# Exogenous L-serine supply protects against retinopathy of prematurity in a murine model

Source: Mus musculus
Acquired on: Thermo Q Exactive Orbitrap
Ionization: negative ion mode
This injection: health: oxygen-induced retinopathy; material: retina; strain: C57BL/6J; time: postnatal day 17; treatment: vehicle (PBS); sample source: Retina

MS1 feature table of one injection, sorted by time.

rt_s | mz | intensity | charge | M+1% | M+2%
646 | 563.0665 | 1.2e4 | - | - | -
647 | 132.0552 | 7.7e4 | - | - | -
647 | 173.9964 | 7.5e4 | - | - | -
647 | 318.0368 | 1.9e4 | - | - | -
647 | 189.0766 | 1.8e4 | - | - | -
647 | 177.0765 | 1.6e4 | - | - | -
647 | 198.0771 | 1.5e4 | - | - | -
647 | 216.0875 | 1.2e4 | - | - | -
648 | 131.0334 | 2.7e4 | - | - | -
648 | 226.0013 | 2.2e4 | - | - | -
648 | 366.0664 | 1.4e4 | - | - | -
649 | 167.9957 | 6.1e4 | - | - | -
649 | 123.9803 | 1.7e4 | - | - | -
651 | 392.9901 | 5.9e4 | - | - | -
651 | 495.0218 | 4.0e4 | - | - | -
651 | 198.8635 | 2.4e4 | - | - | -
651 | 506.0442 | 1.9e4 | - | - | -
651 | 125.0052 | 1.9e4 | - | - | -
651 | 513.0325 | 1.7e4 | - | - | -
651 | 114.0769 | 1.7e4 | - | - | -
651 | 315.0492 | 1.3e4 | - | - | -
652 | 103.0387 | 4.2e4 | - | - | -
652 | 158.0265 | 4.0e4 | - | - | -
652 | 406.0281 | 3.8e4 | - | - | -
652 | 106.9794 | 3.7e4 | - | - | -
652 | 217.9726 | 3.5e4 | - | - | -
652 | 120.0188 | 2.3e4 | 1 | 15 | -
652 | 94.9628 | 1.6e4 | - | - | -
652 | 114.0369 | 1.5e4 | - | - | -
654 | 259.9832 | 3.1e4 | - | - | -
654 | 425.0364 | 3.0e4 | - | - | -
654 | 409.0414 | 1.7e4 | - | - | -
654 | 407.0257 | 1.6e4 | - | - | -
654 | 423.0210 | 1.6e4 | - | - | -
654 | 135.0568 | 1.3e4 | - | - | -
654 | 397.0780 | 1.3e4 | - | - | -
654 | 298.1154 | 1.2e4 | - | - | -
655 | 99.0074 | 7.8e4 | - | - | -
655 | 256.9894 | 6.7e4 | - | - | -
655 | 401.0557 | 6.0e4 | 1 | 16 | -
655 | 71.0125 | 5.4e4 | - | - | -
655 | 205.8311 | 3.8e4 | - | - | -
655 | 383.0454 | 3.5e4 | - | - | -
655 | 75.0074 | 3.4e4 | - | - | -
655 | 83.0125 | 2.0e4 | - | - | -
655 | 238.0012 | 1.9e4 | - | - | -
655 | 164.0371 | 1.7e4 | - | - | -
655 | 427.0520 | 1.5e4 | - | - | -
656 | 241.0104 | 4.9e4 | - | - | -
656 | 419.0663 | 4.8e4 | 1 | 16 | -
656 | 152.9790 | 1.5e4 | - | - | -
658 | 165.0389 | 1.0e5 | - | - | -
659 | 622.0578 | 2.1e4 | - | - | -
659 | 168.9620 | 1.7e4 | - | - | -
660 | 203.9749 | 3.5e4 | - | - | -
660 | 146.9956 | 2.0e4 | - | - | -
660 | 94.9622 | 1.7e4 | - | - | -
660 | 161.0075 | 1.6e4 | - | - | -
660 | 640.0684 | 1.3e4 | - | - | -
660 | 562.0343 | 1.2e4 | - | - | -
662 | 515.0541 | 9.5e4 | 1 | 18 | 4
662 | 533.0650 | 6.0e4 | 1 | 12 | -
662 | 111.0185 | 2.1e4 | - | - | -
662 | 280.0215 | 2.0e4 | - | - | -
662 | 217.8344 | 1.9e4 | - | - | -
662 | 344.1083 | 1.4e4 | - | - | -
662 | 137.0260 | 1.2e4 | - | - | -
662 | 324.0244 | 1.2e4 | - | - | -
662 | 986.1358 | 1.2e4 | - | - | -
663 | 90.9700 | 5.0e4 | - | - | -
665 | 91.0288 | 5.6e4 | - | - | -
665 | 145.0504 | 5.6e4 | - | - | -
665 | 121.0393 | 4.7e4 | - | - | -
665 | 647.0629 | 4.4e4 | 1 | 22 | -
665 | 345.0091 | 3.1e4 | - | - | -
665 | 122.0345 | 2.8e4 | - | - | -
665 | 147.0609 | 2.1e4 | - | - | -
665 | 175.0610 | 1.6e4 | - | - | -
665 | 138.0658 | 1.3e4 | - | - | -
665 | 251.0023 | 1.2e4 | - | - | -
666 | 520.0267 | 7.4e4 | 1 | 15 | -
666 | 173.0917 | 5.2e4 | - | - | -
666 | 131.0348 | 5.2e4 | - | - | -
666 | 401.0044 | 4.6e4 | - | - | -
666 | 531.0491 | 3.8e4 | 1 | 17 | -
666 | 197.9864 | 3.0e4 | - | - | -
666 | 186.0769 | 2.5e4 | - | - | -
666 | 404.0126 | 2.4e4 | - | - | -
666 | 118.9168 | 2.2e4 | - | - | -
666 | 210.9998 | 2.1e4 | - | - | -
666 | 481.0486 | 1.9e4 | 1 | 31 | -
666 | 422.9524 | 1.4e4 | - | - | -
667 | 126.9035 | 4.6e4 | - | - | -
669 | 141.0654 | 2.0e4 | - | - | -
669 | 158.0265 | 1.7e4 | - | - | -
669 | 217.9727 | 1.3e4 | - | - | -
670 | 172.9564 | 1.0e5 | - | - | -
670 | 152.9847 | 8.1e4 | - | - | -
670 | 194.9043 | 5.7e4 | - | - | -
670 | 154.9458 | 5.2e4 | - | - | -
671 | 217.0815 | 5.0e4 | - | - | -
671 | 188.9610 | 4.4e4 | - | - | -
671 | 259.0212 | 2.3e4 | - | - | -
671 | 196.9931 | 2.2e4 | - | - | -
671 | 168.9796 | 2.0e4 | - | - | -
671 | 267.0709 | 1.8e4 | - | - | -
671 | 266.9387 | 1.6e4 | - | - | -
671 | 96.9587 | 1.5e4 | - | - | -
671 | 291.0475 | 1.4e4 | - | - | -
673 | 448.0415 | 6.1e4 | - | - | -
673 | 113.0230 | 1.5e4 | - | - | -
674 | 300.0477 | 3.6e4 | - | - | -
674 | 94.9960 | 1.8e4 | - | - | -
675 | 254.0328 | 6.1e4 | - | - | -
675 | 163.9983 | 4.3e4 | - | - | -
675 | 163.0232 | 4.2e4 | - | - | -
675 | 239.0330 | 3.0e4 | - | - | -
678 | 575.2695 | 3.6e4 | - | - | -
678 | 78.3901 | 3.5e4 | - | - | -
680 | 79.9430 | 8.2e4 | - | - | -
680 | 124.0228 | 5.3e4 | - | - | -
680 | 123.6240 | 4.9e4 | - | - | -
680 | 828.3998 | 4.5e4 | - | - | -
680 | 210.9998 | 3.1e4 | - | - | -
680 | 67.3337 | 2.9e4 | - | - | -
680 | 82.5685 | 2.6e4 | - | - | -
680 | 84.2424 | 2.3e4 | - | - | -
682 | 250.0196 | 9.8e4 | - | - | -
682 | 271.0593 | 8.7e4 | - | - | -
682 | 125.0119 | 8.4e4 | - | - | -
682 | 147.0413 | 8.2e4 | - | - | -
682 | 286.9767 | 6.3e4 | - | - | -
682 | 234.9772 | 6.2e4 | - | - | -
682 | 353.9881 | 5.0e4 | - | - | -
682 | 668.0543 | 4.8e4 | - | - | -
682 | 100.6904 | 4.6e4 | - | - | -
682 | 88.4960 | 4.5e4 | - | - | -
682 | 684.6263 | 4.2e4 | - | - | -
682 | 279.6917 | 3.9e4 | - | - | -
682 | 69.9235 | 3.5e4 | - | - | -
682 | 503.0408 | 2.9e4 | - | - | -
682 | 88.4944 | 2.5e4 | - | - | -
682 | 89.8165 | 2.4e4 | - | - | -
683 | 79.9688 | 7.5e4 | - | - | -
683 | 249.0913 | 5.1e4 | - | - | -
683 | 124.3860 | 4.9e4 | - | - | -
683 | 462.3496 | 4.8e4 | - | - | -
683 | 157.3276 | 4.8e4 | - | - | -
683 | 100.6893 | 4.7e4 | - | - | -
683 | 575.2753 | 4.5e4 | - | - | -
683 | 134.0534 | 4.4e4 | - | - | -
683 | 793.0680 | 4.0e4 | - | - | -
683 | 936.5996 | 3.9e4 | - | - | -
683 | 168.0263 | 3.9e4 | - | - | -
683 | 906.1916 | 3.8e4 | - | - | -
683 | 226.5508 | 3.5e4 | - | - | -
683 | 245.9699 | 3.0e4 | - | - | -
683 | 78.3608 | 2.9e4 | - | - | -
683 | 88.8880 | 2.7e4 | - | - | -
683 | 115.5864 | 2.6e4 | - | - | -
683 | 69.8967 | 2.6e4 | - | - | -
683 | 67.0309 | 2.6e4 | - | - | -
683 | 84.6055 | 2.3e4 | - | - | -
683 | 80.5446 | 2.2e4 | - | - | -
683 | 82.9817 | 2.1e4 | - | - | -
685 | 415.1013 | 6.3e4 | - | - | -
685 | 69.9229 | 5.6e4 | - | - | -
685 | 353.9835 | 5.2e4 | - | - | -
685 | 629.3035 | 4.7e4 | - | - | -
685 | 123.6265 | 3.9e4 | - | - | -
685 | 279.6948 | 3.7e4 | - | - | -
685 | 183.9690 | 3.4e4 | - | - | -
685 | 67.1819 | 3.4e4 | - | - | -
685 | 83.3990 | 2.7e4 | - | - | -
685 | 82.1577 | 2.6e4 | - | - | -
685 | 78.3886 | 2.5e4 | - | - | -
685 | 94.6838 | 2.3e4 | - | - | -
685 | 100.6453 | 2.1e4 | - | - | -
685 | 90.9977 | 2.1e4 | - | - | -
685 | 80.9434 | 1.7e4 | - | - | -
686 | 88.4965 | 5.4e4 | - | - | -
686 | 134.0560 | 5.0e4 | - | - | -
686 | 187.2324 | 3.4e4 | - | - | -
686 | 67.6383 | 3.0e4 | - | - | -
686 | 100.6875 | 2.6e4 | - | - | -
686 | 84.0310 | 2.6e4 | - | - | -
686 | 87.7477 | 2.5e4 | - | - | -
686 | 69.9220 | 2.4e4 | - | - | -
686 | 89.1191 | 2.3e4 | - | - | -
686 | 85.9684 | 2.3e4 | - | - | -
686 | 85.7498 | 2.2e4 | - | - | -
686 | 68.0993 | 1.9e4 | - | - | -
686 | 115.5894 | 1.9e4 | - | - | -
686 | 91.2365 | 1.8e4 | - | - | -
687 | 84.7711 | 7.5e4 | - | - | -
687 | 126.0278 | 6.2e4 | - | - | -
687 | 78.3910 | 6.1e4 | - | - | -
687 | 157.3256 | 5.2e4 | - | - | -
687 | 128.0058 | 4.9e4 | - | - | -
687 | 376.0312 | 4.9e4 | - | - | -
